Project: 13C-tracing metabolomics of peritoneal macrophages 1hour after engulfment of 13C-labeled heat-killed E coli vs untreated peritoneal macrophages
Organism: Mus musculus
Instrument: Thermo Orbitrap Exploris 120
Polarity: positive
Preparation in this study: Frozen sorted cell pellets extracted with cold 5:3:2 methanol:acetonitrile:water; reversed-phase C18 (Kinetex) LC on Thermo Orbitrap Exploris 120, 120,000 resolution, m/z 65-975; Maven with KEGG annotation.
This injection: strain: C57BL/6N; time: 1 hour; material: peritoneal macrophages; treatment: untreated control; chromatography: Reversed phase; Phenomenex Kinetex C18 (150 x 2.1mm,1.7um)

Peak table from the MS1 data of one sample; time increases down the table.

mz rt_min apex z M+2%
350.327 2.76 1.6e6 1 -
355.282 2.76 1.5e6 1 -
97.076 2.76 6.2e5 - -
111.092 2.76 5.5e5 - -
333.300 2.76 3.8e5 1 -
151.096 2.76 2.7e5 - -
378.358 2.76 8.3e4 - -
311.256 2.77 1.5e5 - -
398.340 2.77 2.9e5 1 -
420.332 2.77 1.0e5 - -
425.287 2.77 9.7e4 - -
450.379 2.78 3.6e5 1 -
128.118 2.79 1.0e6 - -
87.092 2.79 8.9e5 - -
126.103 2.79 8.7e5 - -
110.071 2.79 8.3e5 - -
101.071 2.79 7.0e5 - -
111.092 2.79 5.9e5 - -
112.087 2.79 4.7e5 - -
153.113 2.79 4.6e5 - -
140.118 2.79 1.6e5 - -
101.108 2.79 1.3e5 - -
154.134 2.79 7.9e4 - -
801.559 2.79 7.3e4 - -
137.082 2.79 7.0e4 - -
786.654 2.79 6.8e4 - -
124.087 2.79 8.9e5 - -
113.071 2.79 7.6e5 - -
149.082 2.79 1.4e5 - -
107.061 2.79 1.1e5 - -
809.117 2.79 7.0e4 - -
850.252 2.79 6.3e4 - -
554.176 2.79 1.0e6 1 25
559.132 2.79 2.9e5 1 27
707.542 2.80 6.4e5 - -
407.346 2.80 3.4e5 - -
371.101 2.80 3.2e5 1 18
703.476 2.80 1.5e5 1 -
526.431 2.80 1.3e5 - -
537.150 2.80 1.2e5 - -
353.299 2.80 9.7e4 - -
519.139 2.80 7.3e4 - -
698.521 2.80 8.2e4 1 -
90.008 2.81 8.1e4 - -
87.092 2.82 1.1e6 - -
153.114 2.82 7.5e5 - -
151.098 2.82 4.0e5 - -
155.129 2.82 3.4e5 - -
138.103 2.82 2.7e5 - -
113.108 2.82 2.2e5 - -
194.140 2.82 1.9e5 - -
152.118 2.82 1.6e5 - -
190.109 2.82 1.5e5 - -
125.107 2.82 1.2e5 - -
142.134 2.82 7.3e4 - -
144.978 2.83 6.3e4 - -
123.079 2.83 3.7e5 - -
119.082 2.83 7.0e4 - -
129.122 2.83 6.9e4 - -
124.087 2.83 1.5e6 1 -
149.082 2.83 1.8e5 - -
169.145 2.83 1.6e5 - -
192.124 2.83 1.5e5 - -
98.072 2.83 1.2e5 - -
154.134 2.83 7.9e4 - -
204.124 2.83 7.4e4 - -
188.093 2.83 7.3e4 - -
543.398 2.83 7.0e4 - -
166.097 2.83 6.2e4 - -
99.056 2.84 1.4e6 - -
110.071 2.84 1.4e6 - -
113.071 2.84 1.3e6 - -
101.071 2.84 9.9e5 - -
97.076 2.84 7.8e5 - -
101.035 2.84 7.0e5 - -
163.098 2.84 5.0e5 - -
122.071 2.84 4.5e5 - -
165.113 2.84 3.5e5 - -
167.129 2.84 3.1e5 - -
115.050 2.84 2.6e5 - -
142.098 2.84 1.9e5 - -
161.082 2.84 1.8e5 - -
179.093 2.84 1.3e5 - -
96.068 2.84 1.2e5 - -
76.039 2.84 1.2e5 - -
179.129 2.84 1.1e5 - -
150.103 2.84 1.1e5 - -
84.064 2.84 1.0e5 - -
180.124 2.84 1.0e5 - -
181.145 2.84 1.0e5 - -
125.071 2.84 9.5e4 - -
70.065 2.84 9.0e4 - -
160.074 2.84 8.7e4 - -
175.098 2.84 8.6e4 - -
72.081 2.84 8.3e4 - -
167.093 2.84 8.3e4 - -
208.156 2.84 8.2e4 - -
148.087 2.84 7.3e4 - -
170.092 2.84 7.1e4 - -
135.079 2.84 6.7e4 - -
759.069 2.84 9.9e4 - -
202.109 2.84 7.6e4 - -
333.300 2.85 3.3e5 1 -
764.523 2.85 1.9e5 - -
144.985 2.85 8.3e4 - -
521.384 2.85 8.2e4 2 -
407.436 2.85 7.8e4 - -
377.229 2.85 3.6e5 1 -
399.211 2.85 1.6e5 - -
754.062 2.85 6.2e4 - -
786.654 2.86 6.2e4 - -
499.372 2.86 1.1e5 - -
385.834 2.86 8.0e4 - -
765.527 2.87 9.9e4 - -
714.214 2.87 7.0e5 1 42
431.183 2.87 5.4e5 1 13
409.201 2.87 3.7e5 1 -
479.836 2.87 7.2e4 - -
706.539 2.88 1.5e6 - -
477.358 2.88 1.3e5 2 -
78.505 2.88 7.0e4 - -
809.618 2.88 6.7e4 - -
708.545 2.88 1.8e5 - -
99.014 2.88 1.1e5 - -
176.120 2.88 9.5e4 - -
297.290 2.88 7.9e4 - -
124.087 2.88 9.2e5 - -
128.118 2.88 8.1e5 - -
126.103 2.88 6.9e5 - -
113.071 2.88 6.0e5 - -
111.092 2.88 5.1e5 - -
101.071 2.88 4.9e5 - -
97.076 2.88 4.4e5 - -
785.086 2.88 1.6e5 - -
756.046 2.88 9.1e4 - -
531.408 2.89 4.6e5 1 -
455.345 2.89 1.0e5 - -
174.128 2.89 1.3e5 - -
232.182 2.90 1.3e5 - -
90.008 2.90 8.4e4 - -
453.166 2.90 6.6e4 - -
553.390 2.91 5.2e5 1 -
99.014 2.91 1.3e5 - -
89.507 2.92 1.4e6 - -
385.178 2.92 2.4e5 1 -
282.279 2.92 2.3e5 1 -
124.087 2.92 8.6e5 - -
99.056 2.92 6.8e5 - -
87.092 2.92 6.7e5 - -
113.071 2.92 6.5e5 - -
99.092 2.92 1.6e5 - -
170.093 2.92 6.2e4 - -
110.071 2.93 9.4e5 - -
128.118 2.93 8.0e5 - -
126.103 2.93 6.9e5 - -
101.071 2.93 6.5e5 - -
97.076 2.93 4.9e5 - -
112.087 2.93 4.3e5 - -
151.098 2.93 2.0e5 - -
129.066 2.93 2.0e5 - -
138.103 2.93 2.0e5 - -
74.060 2.93 1.4e5 - -
131.082 2.93 1.4e5 - -
791.542 2.93 9.8e4 - -
70.065 2.93 6.6e4 - -
125.071 2.93 6.4e4 - -
80.037 2.94 2.2e5 - -
452.395 2.94 1.4e5 - -
408.368 2.95 2.5e5 - -
144.985 2.95 7.3e4 - -
163.098 2.95 3.6e5 - -
716.553 2.95 1.1e5 1 -
208.156 2.95 7.2e4 - -
204.124 2.95 6.8e4 - -
790.539 2.96 2.0e5 - -
347.316 2.96 7.9e4 - -
369.298 2.96 3.1e5 1 -
364.342 2.96 3.1e5 1 -
672.526 2.97 1.7e5 1 -
325.271 2.97 8.5e4 - -
124.087 2.97 1.0e6 - -
282.279 2.97 2.9e5 1 -
99.056 2.98 1.1e6 - -
113.071 2.98 9.3e5 - -
101.035 2.98 3.9e5 - -
628.500 2.98 2.1e5 1 -
125.071 2.98 9.8e4 - -
108.068 2.98 8.0e4 - -
67.042 2.98 7.9e4 - -
154.098 2.99 6.3e4 - -
584.473 3.00 3.1e5 1 -
90.008 3.00 9.9e4 - -
408.308 3.00 1.1e5 - -
226.180 3.01 2.3e5 - -
228.196 3.01 1.8e5 - -
209.154 3.01 6.1e4 - -
540.447 3.01 4.3e5 1 -
545.403 3.01 9.4e4 - -
705.590 3.02 1.1e5 - -
97.076 3.03 8.9e5 - -
153.114 3.03 6.0e5 - -
496.421 3.03 4.1e5 1 -
163.098 3.03 3.9e5 - -
165.113 3.03 3.6e5 - -
151.098 3.03 3.3e5 - -
167.129 3.03 3.3e5 - -
123.079 3.03 3.2e5 - -
138.103 3.03 3.0e5 - -
136.087 3.03 2.9e5 - -
155.129 3.03 2.5e5 - -
149.082 3.03 2.1e5 - -
95.061 3.03 1.4e5 - -
501.376 3.03 1.3e5 - -
447.347 3.03 9.6e4 - -
175.098 3.03 8.5e4 - -
154.097 3.03 8.4e4 - -
96.068 3.03 7.1e4 - -
121.064 3.03 6.7e4 - -
124.087 3.03 1.5e6 1 -
110.071 3.03 1.0e6 - -
128.118 3.03 1.0e6 1 -
99.056 3.03 9.9e5 - -
126.103 3.03 9.7e5 1 -
113.071 3.03 8.2e5 - -
87.092 3.03 7.5e5 - -
101.071 3.03 7.4e5 - -
111.092 3.03 6.3e5 - -
112.087 3.03 5.2e5 - -
101.035 3.03 4.2e5 - -
122.071 3.03 3.8e5 - -
140.082 3.03 2.7e5 - -
99.092 3.03 2.4e5 - -
129.066 3.03 2.1e5 - -
131.082 3.03 1.9e5 - -
115.050 3.03 1.6e5 - -
86.079 3.03 1.6e5 - -
101.108 3.03 1.1e5 - -
103.087 3.03 9.5e4 - -
70.065 3.03 8.9e4 - -
76.039 3.03 8.5e4 - -
170.093 3.03 6.8e4 - -
457.350 3.04 2.2e5 1 -
452.395 3.04 4.1e5 1 -
705.589 3.04 9.5e4 - -
572.418 3.05 6.5e4 - -
408.368 3.05 3.5e5 1 -
413.324 3.05 2.7e5 1 -
107.061 3.05 9.9e4 - -
393.206 3.06 1.6e5 - -
391.342 3.06 8.1e4 - -
415.188 3.06 1.0e5 - -
550.406 3.06 8.3e4 2 -
364.342 3.06 2.7e5 1 -
369.297 3.06 2.0e5 1 -
228.196 3.06 1.9e5 - -
244.191 3.06 1.5e5 - -
226.180 3.06 1.2e5 - -
705.587 3.06 1.0e5 - -
347.315 3.06 9.9e4 - -
745.054 3.06 7.7e4 - -
528.392 3.07 1.1e5 2 -
705.590 3.07 9.0e4 - -
124.087 3.08 1.0e6 - -
113.071 3.08 7.5e5 - -
128.118 3.08 7.0e5 - -
97.076 3.08 5.7e5 - -
163.098 3.08 4.4e5 - -
101.071 3.08 3.8e5 - -
161.082 3.08 1.8e5 - -
179.093 3.08 1.5e5 - -
90.008 3.08 6.3e4 - -
99.056 3.08 9.8e5 - -
126.103 3.08 7.1e5 - -
87.092 3.08 5.8e5 - -
766.573 3.08 3.0e5 1 -
804.552 3.08 1.8e5 1 -
190.109 3.08 1.5e5 - -
177.113 3.08 1.5e5 - -
856.584 3.08 1.4e5 1 -
180.124 3.08 1.3e5 - -
798.542 3.08 1.3e5 1 -
154.134 3.08 1.1e5 - -
160.074 3.08 1.1e5 - -
175.098 3.08 1.0e5 - -
202.109 3.08 9.9e4 - -
750.541 3.08 9.5e4 - -
176.093 3.08 9.3e4 - -
204.124 3.08 8.7e4 - -
833.651 3.08 7.8e4 - -
788.558 3.08 7.3e4 - -
626.484 3.08 6.9e4 - -
188.093 3.08 6.8e4 - -
166.097 3.08 6.7e4 - -
546.353 3.08 6.5e4 - -
842.603 3.08 6.3e4 - -
166.134 3.08 6.3e4 - -
189.113 3.08 6.2e4 - -
728.521 3.09 1.6e6 1 10
780.552 3.09 1.6e6 1 -
90.977 3.09 9.9e5 - -
768.589 3.09 7.4e5 1 -
725.557 3.09 5.6e5 1 9
806.568 3.09 5.0e5 1 -
86.952 3.09 4.4e5 - -
740.557 3.09 3.7e5 1 -
816.588 3.09 3.4e5 1 -
794.569 3.09 2.9e5 - -
742.573 3.09 2.5e5 1 -
832.584 3.09 2.5e5 1 -
790.573 3.09 2.4e5 1 -
89.843 3.09 2.2e5 - -
140.068 3.09 2.0e5 - -
87.064 3.09 1.9e5 - -
742.537 3.09 1.9e5 1 -
836.670 3.09 1.9e5 1 -
83.838 3.09 1.8e5 - -
812.607 3.09 1.5e5 - -
506.379 3.09 1.4e5 - -
830.569 3.09 1.3e5 1 -
824.538 3.09 1.1e5 - -
89.955 3.09 1.0e5 - -
814.573 3.09 1.0e5 - -
714.541 3.09 7.4e4 - -
807.635 3.09 7.1e4 - -
86.729 3.09 6.9e4 - -
83.949 3.09 6.9e4 - -
796.507 3.09 6.2e4 - -
153.114 3.09 6.8e5 - -
111.092 3.09 5.7e5 - -
112.087 3.09 5.1e5 - -
151.098 3.09 4.3e5 - -
165.113 3.09 4.0e5 - -
167.129 3.09 3.6e5 - -
155.129 3.09 2.7e5 - -
192.124 3.09 2.4e5 - -
169.145 3.09 2.2e5 - -
194.140 3.09 2.0e5 - -
179.129 3.09 1.8e5 - -
152.118 3.09 1.7e5 - -
178.109 3.09 1.7e5 - -
181.145 3.09 1.3e5 - -
206.140 3.09 1.3e5 - -
125.107 3.09 1.2e5 - -
150.103 3.09 1.2e5 - -
70.065 3.09 1.0e5 - -
116.107 3.09 9.1e4 - -
196.156 3.09 9.0e4 - -
208.156 3.09 8.8e4 - -
176.106 3.09 7.6e4 - -
220.156 3.09 7.5e4 - -
169.108 3.09 7.3e4 - -
195.160 3.09 7.0e4 - -
233.151 3.09 6.8e4 - -
164.118 3.09 6.3e4 - -
90.008 3.10 8.0e4 - -
566.176 3.10 6.4e4 - -
484.366 3.10 1.4e5 2 -
99.014 3.10 1.3e5 - -
438.298 3.10 9.4e4 - -
486.844 3.10 7.0e4 - -
124.087 3.11 1.1e6 - -
113.071 3.11 8.6e5 - -
142.098 3.11 1.0e5 - -
462.353 3.11 9.7e4 2 -
568.400 3.11 7.9e4 3 -
170.092 3.11 6.8e4 - -
110.071 3.12 8.8e5 - -
101.071 3.12 5.1e5 - -
464.831 3.12 8.2e4 - -
640.195 3.12 6.6e4 - -
553.725 3.13 1.0e5 3 -
539.050 3.13 1.4e5 3 -
90.008 3.13 7.3e4 - -
685.436 3.14 1.6e5 1 -
540.702 3.14 8.5e4 3 -
124.087 3.15 1.1e6 - -
128.118 3.15 8.6e5 - -
99.056 3.15 8.4e5 - -
97.076 3.15 5.6e5 - -
101.071 3.15 5.6e5 - -
663.454 3.15 1.3e5 - -
526.026 3.15 1.6e5 3 -
524.374 3.15 1.4e5 3 -
680.480 3.15 2.3e5 1 -
777.545 3.15 1.2e5 2 -
756.031 3.16 1.8e5 - -
511.351 3.17 9.1e4 3 -
509.699 3.17 6.7e4 3 -
89.507 3.18 1.3e6 - -
716.212 3.18 3.4e5 - -
718.210 3.18 6.8e4 - -
664.457 3.18 6.4e4 - -
368.425 3.18 1.1e6 1 4
99.055 3.18 1.0e6 - -
733.519 3.18 3.5e5 2 -
136.087 3.18 2.9e5 - -
131.082 3.18 2.6e5 - -
103.087 3.18 1.2e5 - -
98.072 3.18 1.2e5 - -
125.090 3.18 8.7e4 - -
